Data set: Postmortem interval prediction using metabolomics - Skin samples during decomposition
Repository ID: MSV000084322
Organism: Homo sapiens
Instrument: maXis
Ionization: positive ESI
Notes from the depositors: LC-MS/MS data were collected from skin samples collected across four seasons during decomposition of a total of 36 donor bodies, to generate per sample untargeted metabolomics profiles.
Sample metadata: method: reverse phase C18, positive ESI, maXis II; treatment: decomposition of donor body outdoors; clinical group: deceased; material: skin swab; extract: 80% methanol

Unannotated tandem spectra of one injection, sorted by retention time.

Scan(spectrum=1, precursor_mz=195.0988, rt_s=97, mzs=[189.040,135.041,176.083,179.125], intensities=[100,98,84,73])

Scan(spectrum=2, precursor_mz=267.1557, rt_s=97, mzs=[267.159,167.109,96.079,110.034,108.045,247.218,249.101,207.100,90.057,105.027,249.186,205.120,209.104,238.050,180.073,189.120,249.815,248.864], intensities=[100,17,16,14,12,11,10,10,10,9,9,8,8,7,7,6,6,6])

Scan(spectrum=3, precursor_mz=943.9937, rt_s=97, mzs=[943.994,443.978,315.015,476.944,627.350,624.180,604.248,347.037,601.915,940.975,414.150,118.094,271.110,584.995,731.039,928.732,279.080,657.936], intensities=[100,14,9,9,9,9,8,7,7,7,7,6,6,5,5,4,3,3])

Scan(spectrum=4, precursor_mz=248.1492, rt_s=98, mzs=[248.146,173.074,170.116,212.123,171.125,193.031,203.065,231.146,109.102,175.098,126.989,166.118,217.059,221.038,119.085,170.067,165.061,206.077], intensities=[100,29,21,21,20,18,16,15,14,14,13,12,12,11,11,10,10,10])

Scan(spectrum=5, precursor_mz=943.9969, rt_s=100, mzs=[439.892,732.888,546.081,501.946,524.050,418.259,547.048,328.918,429.930,473.166,903.002,560.012,438.087,654.291,663.361,674.952,648.102,335.953], intensities=[100,82,75,71,69,65,65,60,58,58,55,54,52,52,52,48,45,37])

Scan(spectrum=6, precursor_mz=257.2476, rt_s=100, mzs=[163.072,239.153,239.124,168.148,164.069,240.131,105.038,221.222,214.139,169.115,207.002,160.994,238.238,164.050,201.993,240.086], intensities=[100,57,44,31,30,25,23,21,19,17,16,15,14,13,13,12])

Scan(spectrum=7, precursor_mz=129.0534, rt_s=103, mzs=[129.053,83.050,101.063,111.084], intensities=[100,22,19,18])

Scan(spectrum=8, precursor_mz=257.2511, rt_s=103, mzs=[239.117,239.142,257.249,163.071,239.203,103.072,163.038,215.016,159.106,157.105,167.108,196.137,98.073,140.093,241.207,234.069,135.095,195.059], intensities=[100,73,57,41,23,19,17,15,15,14,14,14,14,12,12,12,12,11])

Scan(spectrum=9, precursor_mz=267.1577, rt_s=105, mzs=[267.160,185.082,249.103,265.145,249.229,249.145,231.159,232.013,160.990,248.068,265.258,258.038,163.078,245.009,155.111,207.094], intensities=[100,17,16,15,15,14,12,11,10,10,10,10,9,9,9,6])

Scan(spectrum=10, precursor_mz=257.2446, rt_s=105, mzs=[239.143,257.247,163.073,103.078,239.098,106.035,133.076,239.116,129.100,224.139,164.066,137.092,163.056,123.037,187.169,222.008,197.130,165.078], intensities=[100,70,43,33,33,32,30,27,26,25,24,24,23,22,22,20,20,18])

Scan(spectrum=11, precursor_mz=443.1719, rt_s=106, mzs=[233.076,234.073,275.156,233.969,389.172,261.094,223.092,233.025,189.079,371.155,151.040,253.095,289.108,228.167,337.105,407.148,164.930,235.093], intensities=[100,33,12,12,11,10,9,9,8,8,8,8,8,7,7,7,6,6])

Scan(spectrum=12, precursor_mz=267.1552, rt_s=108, mzs=[267.156,139.110,262.028,229.214,246.039,170.151,105.036,179.015,161.074,250.156,230.035,251.203,239.149], intensities=[100,13,12,11,10,10,9,9,8,7,7,5,4])

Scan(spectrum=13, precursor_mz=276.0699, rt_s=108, mzs=[276.068,98.096,257.201,199.180,210.142,246.036,228.148,241.167,182.094,169.103,256.095,259.077,231.057,131.089], intensities=[100,26,22,20,20,19,18,18,17,16,14,13,13,9])

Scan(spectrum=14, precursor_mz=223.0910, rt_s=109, mzs=[223.090,177.081,217.079,129.048], intensities=[100,24,19,17])

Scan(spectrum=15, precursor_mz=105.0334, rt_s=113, mzs=[105.034,97.995], intensities=[100,12])

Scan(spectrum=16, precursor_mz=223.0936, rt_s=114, mzs=[223.094,126.021,164.108,110.062,105.036,207.099,149.102,153.094,177.048,177.078,186.054,120.079], intensities=[100,15,9,6,6,6,5,4,4,4,3,3])

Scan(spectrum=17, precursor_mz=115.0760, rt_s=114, mzs=[115.077,108.947], intensities=[100,17])

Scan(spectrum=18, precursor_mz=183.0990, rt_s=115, mzs=[183.100,165.085,159.972,178.132,105.012,137.093,121.066,95.088,137.063,109.095,97.960,123.120,93.060,149.089,86.098,123.077,165.060,129.060], intensities=[100,20,13,11,10,9,9,8,8,7,7,7,6,6,6,6,5,5])

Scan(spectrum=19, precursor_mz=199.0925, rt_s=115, mzs=[199.093,183.096,181.076,139.115,165.133,165.103,123.085,182.996,153.078,93.075,141.084,165.081,179.000,105.030,181.111], intensities=[100,25,18,17,15,15,13,13,13,12,12,11,9,6,5])

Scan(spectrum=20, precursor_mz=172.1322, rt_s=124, mzs=[172.129,113.061,112.107,110.105,137.105,130.116,130.987,125.093,137.089,154.123,95.089,143.067,135.081,155.115], intensities=[100,24,16,13,13,11,10,8,8,8,7,7,7,4])

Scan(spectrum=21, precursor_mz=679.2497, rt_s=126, mzs=[365.135,337.105,366.138,338.106,337.048], intensities=[100,46,27,17,9])

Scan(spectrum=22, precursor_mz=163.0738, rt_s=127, mzs=[163.075,105.033], intensities=[100,49])

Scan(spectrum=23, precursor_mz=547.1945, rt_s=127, mzs=[337.105,338.106,204.156,233.074], intensities=[100,21,16,15])

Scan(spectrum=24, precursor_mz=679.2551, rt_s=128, mzs=[365.136,337.106,366.141,338.107], intensities=[100,38,26,17])

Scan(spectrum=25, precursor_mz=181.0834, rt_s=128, mzs=[181.081,77.042,155.106,159.964,162.102,109.061,152.079], intensities=[100,35,17,17,15,8,4])

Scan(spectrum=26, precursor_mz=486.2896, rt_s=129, mzs=[187.107,486.293,274.138,185.095,185.170,275.139,213.157,468.283,188.105,256.127,156.137,186.161,174.148,214.122,272.160,386.126,213.130,303.080], intensities=[100,69,57,33,15,12,9,8,8,7,7,6,6,5,5,5,5,5])

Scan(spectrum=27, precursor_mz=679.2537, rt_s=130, mzs=[365.133,337.104,366.138,338.092,367.143,337.056,366.077], intensities=[100,50,18,8,7,7,5])

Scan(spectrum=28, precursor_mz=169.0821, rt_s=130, mzs=[169.084,150.047,108.058,127.076,153.091,107.083,109.102,141.062,141.128], intensities=[100,14,13,12,12,11,11,8,8])

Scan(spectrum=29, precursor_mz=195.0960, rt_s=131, mzs=[195.099,76.033,137.064,173.102,178.082,109.103,179.112,153.959,92.062], intensities=[100,14,12,11,8,7,7,7,6])

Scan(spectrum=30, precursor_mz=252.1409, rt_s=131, mzs=[217.109,163.149,235.022,235.104,161.082,92.059,221.059,205.018,238.187,124.068,193.128,143.073,229.079,234.136,171.049,159.121,125.065,236.112], intensities=[100,29,26,26,22,21,20,20,18,18,16,15,14,13,13,13,12,12])

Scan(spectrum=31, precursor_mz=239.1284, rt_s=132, mzs=[221.127,163.079,193.131,223.123,164.061,235.028,150.113,231.150,115.989,192.063,114.077,194.075,223.094,190.054,194.041,221.192,105.035,125.087], intensities=[100,96,41,28,16,15,15,15,14,14,13,13,12,11,11,10,6,6])

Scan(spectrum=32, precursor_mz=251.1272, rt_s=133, mzs=[251.124,217.110,217.082,201.041,203.058,195.105,198.941,153.063,218.089,249.054,209.132,233.108,247.078,166.029,199.085,141.077], intensities=[100,14,9,6,5,5,4,4,4,4,4,4,2,2,2,1])

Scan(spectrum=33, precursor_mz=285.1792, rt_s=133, mzs=[285.177,193.133,266.259,193.090,193.110,265.255,283.120,165.137,116.106,247.211,273.182,83.089,249.139,149.064,157.116,161.067,221.109,195.179], intensities=[100,27,15,13,12,11,10,10,8,8,8,7,7,7,7,7,7,7])

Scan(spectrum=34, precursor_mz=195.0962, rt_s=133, mzs=[195.095,76.042,179.072,97.013,92.058,143.984,95.083,178.115,152.083,155.068,177.164,170.115], intensities=[100,41,31,13,11,11,10,9,9,9,9,6])

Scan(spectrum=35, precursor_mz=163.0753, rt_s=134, mzs=[163.073,105.036,105.014,146.064,113.963,135.063], intensities=[100,34,9,7,6,5])

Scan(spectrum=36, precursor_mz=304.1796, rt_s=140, mzs=[304.176,146.119,286.117,194.148,302.167,143.052,226.095,166.077,89.021,174.065,237.144,217.142,130.052,279.053,258.184,160.055,205.089,169.115], intensities=[100,89,62,39,38,35,35,34,33,32,31,31,30,30,29,28,28,26])

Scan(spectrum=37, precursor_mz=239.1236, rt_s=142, mzs=[163.079,239.127,223.141,222.103,166.050,125.098,179.084,164.081,125.063,177.114,105.002,126.052,190.039,233.013,221.105,194.121,212.938,128.079], intensities=[100,70,29,26,25,24,23,22,22,22,20,18,16,16,15,13,13,13])

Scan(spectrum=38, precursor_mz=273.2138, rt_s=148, mzs=[273.214,160.060,196.125,236.097,240.085,214.083,114.059,142.036,256.107,228.159,157.070,199.116,229.161,249.087,181.134,187.094,193.078,255.103], intensities=[100,32,21,14,14,13,13,12,12,12,12,11,11,10,10,10,10,9])

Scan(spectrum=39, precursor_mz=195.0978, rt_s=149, mzs=[195.097,148.072,177.085,120.075,158.073,177.111,149.032], intensities=[100,40,30,17,10,10,5])

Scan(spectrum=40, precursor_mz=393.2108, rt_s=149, mzs=[391.214,391.170,229.111,225.069,112.080,258.076,211.066,86.101,374.238,239.064,194.079,245.052,205.014,337.063,105.065,147.072,239.134,359.115], intensities=[100,81,75,71,54,50,49,48,46,45,42,42,42,42,40,38,38,38])

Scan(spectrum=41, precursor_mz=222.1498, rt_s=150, mzs=[204.142,182.052,204.105,142.117,88.039,177.080,203.056,206.106,179.101,187.056,192.996,215.063,159.043,175.060,176.122,206.225,205.187], intensities=[100,93,89,85,82,77,75,64,63,58,55,53,51,51,49,23,18])

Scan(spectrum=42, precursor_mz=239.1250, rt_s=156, mzs=[239.123,163.075,220.136,223.095,223.061,192.136,179.091,164.078,179.146,196.032,97.094,175.118,182.037,193.120,215.976,112.084,152.066,205.070], intensities=[100,51,30,23,17,16,15,14,14,12,12,10,10,10,10,10,10,9])

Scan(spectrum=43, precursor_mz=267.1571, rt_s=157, mzs=[231.121,267.154,213.109,249.136,175.094,232.117,111.081,167.111,232.083,83.084,207.097,214.110,111.062,250.117,213.017,101.054], intensities=[100,64,45,20,16,12,11,7,7,6,5,5,4,4,4,4])

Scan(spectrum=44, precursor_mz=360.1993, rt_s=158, mzs=[163.073,174.078,164.080,105.037,156.066,358.215,246.164,300.191,231.105,163.025,342.188,116.074,197.086,314.206,344.228,358.246,249.146,157.020], intensities=[100,29,15,13,11,9,9,8,8,8,8,7,7,7,7,7,6,6])

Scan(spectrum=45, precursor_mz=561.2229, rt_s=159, mzs=[387.132,249.059,231.052,337.103,289.060,388.138,213.041,249.008,387.071,389.139,327.141,250.077,428.146,345.178,345.092], intensities=[100,28,21,11,9,9,9,6,6,5,5,5,5,4,4])

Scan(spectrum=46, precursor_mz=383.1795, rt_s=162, mzs=[383.184,365.156,366.188,381.156,381.192,347.159,363.160,118.090,183.105,381.263,245.109,223.092,234.075,291.067,278.143,181.081,366.104,210.114], intensities=[100,43,27,24,19,17,14,14,13,13,11,11,10,10,9,9,9,9])

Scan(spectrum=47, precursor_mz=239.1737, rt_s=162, mzs=[239.176,163.074,195.100,221.166,105.033,123.043,105.019,218.069,193.075,195.141,113.100,235.085,220.107,99.082,237.082,136.047,163.038,222.110], intensities=[100,74,33,21,13,11,10,10,9,9,9,9,9,8,7,7,7,7])

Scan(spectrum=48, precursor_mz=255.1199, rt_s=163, mzs=[255.117,237.220,239.111,131.052,191.170,93.060,183.123,154.126,237.147,151.031,167.154,231.058,232.055,208.047,149.026,215.040,249.071,105.034], intensities=[100,5,5,4,4,3,3,3,3,3,3,3,3,3,2,2,2,2])

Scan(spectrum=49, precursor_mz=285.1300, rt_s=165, mzs=[285.130,283.120,283.151,233.065,172.132,267.131,171.102,283.186,121.103,270.173,91.057,233.021,136.078,193.111,97.059,172.101,100.079,155.075], intensities=[100,14,13,12,9,7,7,7,6,6,6,5,5,5,5,5,5,5])

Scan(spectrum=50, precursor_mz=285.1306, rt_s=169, mzs=[285.129,283.209,283.142,265.140,266.155,265.250,265.229,193.123,269.116,105.035,247.249,150.124,245.069,267.134,99.022,224.121,186.098,191.179], intensities=[100,21,16,13,12,12,11,11,10,10,9,9,9,8,8,8,7,7])

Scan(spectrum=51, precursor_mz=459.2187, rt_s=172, mzs=[241.102,242.102,233.079,251.130,265.141,181.052,272.105,329.099,443.328,416.218,456.254,250.109,457.227,251.106,261.116,424.194,457.302,190.087], intensities=[100,26,17,13,13,12,11,10,10,10,9,9,9,9,9,9,9,8])

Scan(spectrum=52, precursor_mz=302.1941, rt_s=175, mzs=[188.089,302.191,256.185,285.131,142.084,189.085,268.152,195.094,286.162,300.228,189.110,112.106,300.152,169.135,300.176,210.131,286.126,258.188], intensities=[100,85,22,19,14,13,12,12,10,9,8,7,6,6,6,5,5,5])

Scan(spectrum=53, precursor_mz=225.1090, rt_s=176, mzs=[225.107,209.154,209.118,161.066,133.088,109.100,111.081,127.113,93.070,207.078,208.135,97.033,191.130,206.159,189.055,108.068,179.080,207.145], intensities=[100,13,10,7,7,7,7,6,6,6,5,5,5,5,5,5,5,5])

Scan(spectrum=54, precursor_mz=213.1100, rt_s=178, mzs=[213.107,195.103,168.107,194.130,167.110,196.129,105.034,176.088,171.090,150.063,197.085,175.093,195.136,166.128,185.146,97.067,196.111,94.075], intensities=[100,13,9,9,9,8,7,7,7,7,6,6,6,5,5,5,5,4])

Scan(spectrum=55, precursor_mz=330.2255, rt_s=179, mzs=[330.229,172.133,158.118,149.061,328.230,173.133,140.111,270.206,95.082,211.143,189.119,149.035,159.119,173.085,154.120,174.133,105.028,253.201], intensities=[100,52,30,30,12,9,7,6,6,6,5,5,5,5,4,4,4,3])

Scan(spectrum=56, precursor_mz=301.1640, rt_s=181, mzs=[188.091,285.141,145.098,132.029,167.109,256.200,265.173,101.050,299.158,281.138,105.067,129.091,199.092,172.084,240.198,245.138,91.054,191.112], intensities=[100,47,39,37,34,29,29,26,25,24,23,22,22,21,21,20,20,20])

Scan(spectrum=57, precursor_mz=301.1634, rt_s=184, mzs=[301.160,299.113,283.148,163.107,191.107,299.141,173.090,209.119,121.097,265.139,284.173,181.111,132.023,165.091,267.141,263.076,267.161,143.137], intensities=[100,33,29,27,26,22,21,18,16,15,12,10,10,9,9,9,8,8])

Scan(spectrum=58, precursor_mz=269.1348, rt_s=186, mzs=[269.134,267.156,253.134,251.176,213.104,176.110,149.099,209.126,233.151,264.091,251.113,263.068,184.168,227.199,161.143,224.208,182.054,215.101], intensities=[100,4,2,2,2,1,1,1,1,1,1,1,1,1,1,1,1,1])

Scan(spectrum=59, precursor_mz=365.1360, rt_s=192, mzs=[365.134,99.083,173.136,363.221,348.214,363.189,309.214,345.249,363.144,363.253,172.133,291.193,327.219,345.212,195.104,155.119,111.039,91.059], intensities=[100,7,6,6,6,6,5,5,5,4,4,4,4,3,3,3,3,3])

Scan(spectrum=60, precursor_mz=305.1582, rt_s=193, mzs=[230.104,287.147,167.112,288.194,303.234,160.037,289.176,269.126,227.116,189.104,303.146,209.064,303.156,241.159,272.160,125.099,121.102,87.047], intensities=[100,97,79,74,69,68,62,58,56,56,54,49,48,44,44,43,42,40])

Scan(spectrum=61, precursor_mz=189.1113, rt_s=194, mzs=[189.109,107.089,172.079,97.105,171.100,173.116,105.028,125.097,170.124,124.071,143.108,124.112,153.094,181.051,160.986,128.070], intensities=[100,15,14,13,11,10,9,9,8,7,7,7,5,4,4,4])

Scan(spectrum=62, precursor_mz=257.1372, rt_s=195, mzs=[163.074,247.078,155.109,239.126,160.085,240.155,240.130,228.135,239.057,108.081,211.026,105.062,201.116,195.110,109.104,235.143,183.082,95.076], intensities=[100,54,52,49,46,37,36,30,28,28,27,27,25,25,24,24,23,22])

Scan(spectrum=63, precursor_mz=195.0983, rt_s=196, mzs=[195.096,149.097,91.056,121.105,150.054,167.097,105.058,149.071,109.060,121.051,131.091,81.053,131.071], intensities=[100,56,21,14,13,11,11,9,9,9,8,8,6])

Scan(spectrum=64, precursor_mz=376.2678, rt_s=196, mzs=[172.133,376.264,173.139,374.258], intensities=[100,20,16,5])

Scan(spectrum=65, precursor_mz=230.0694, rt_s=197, mzs=[105.034,212.101,150.060,215.022,230.066,149.057,160.991,197.007,179.000,211.084,145.018,181.049,100.991,106.043,189.110,149.029,151.059,207.044], intensities=[100,53,52,51,46,44,23,20,17,16,14,13,12,11,11,10,10,10])

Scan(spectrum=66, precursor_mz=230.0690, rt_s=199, mzs=[167.107,213.106,212.103,185.117,91.052,184.138,121.097,105.034,211.089,199.044,150.058,185.084,168.120,195.091,219.101,223.073,107.078,170.087], intensities=[100,54,48,48,40,28,28,26,26,25,23,18,18,18,16,16,16,14])

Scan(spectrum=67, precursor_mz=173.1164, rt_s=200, mzs=[173.115,109.100,155.109,110.103,156.104,119.083,156.081,95.082,154.074,126.097,155.066,111.086,137.092,110.867], intensities=[100,38,34,8,7,6,6,5,5,4,4,4,2,2])

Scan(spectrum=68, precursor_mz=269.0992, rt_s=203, mzs=[269.099,245.041,211.098,267.154,237.101,267.192,249.189,250.179,140.114,164.097,107.091,251.220,227.026,95.053,177.111,220.121,252.159,209.068], intensities=[100,18,11,11,11,11,10,8,7,7,6,6,6,6,6,6,6,6])

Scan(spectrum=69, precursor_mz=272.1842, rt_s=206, mzs=[272.185,149.054,209.065,255.126,251.091,189.113,255.094,166.126,172.092,235.132,199.100,239.130,105.035,125.055,191.065,253.137,184.100,105.020], intensities=[100,27,21,16,11,10,9,9,9,9,8,8,8,8,8,8,7,7])

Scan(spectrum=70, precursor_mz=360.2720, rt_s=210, mzs=[360.272,174.146,163.074,246.168,342.231,358.260,311.220,216.161,344.245,184.128,293.202,175.156,291.188,282.202,324.217,164.077,202.139,198.147], intensities=[100,22,21,20,13,12,7,6,5,4,4,4,4,4,4,3,3,3])

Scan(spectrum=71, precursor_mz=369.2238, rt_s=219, mzs=[369.222,367.210,367.137,367.251,351.223,350.237,349.208,135.077,99.074,182.147,253.149,251.118,107.050,181.089,335.226,208.122,332.185,340.244], intensities=[100,46,12,11,9,6,5,4,4,4,4,4,4,4,4,4,4,4])

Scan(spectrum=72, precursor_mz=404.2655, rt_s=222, mzs=[404.266,118.052,402.294,402.253,276.172,144.139,184.125,369.262,233.077,384.266,200.163,258.154,386.267,402.206,218.143,163.070,367.219,172.132], intensities=[100,57,25,25,18,17,16,14,13,13,12,11,11,9,9,8,8,8])

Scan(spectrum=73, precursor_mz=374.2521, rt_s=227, mzs=[356.239,296.221,338.231,357.246,374.250,184.132,254.142,297.223], intensities=[100,18,16,15,8,6,6,4])

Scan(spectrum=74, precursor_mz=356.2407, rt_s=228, mzs=[356.244,296.218,338.222,354.245,244.149,228.156,247.131,95.086,163.109,184.133,337.239,297.217,165.084,340.214,168.092,294.234,122.060,339.219], intensities=[100,27,22,18,17,10,10,9,9,9,9,9,9,8,8,7,7,7])
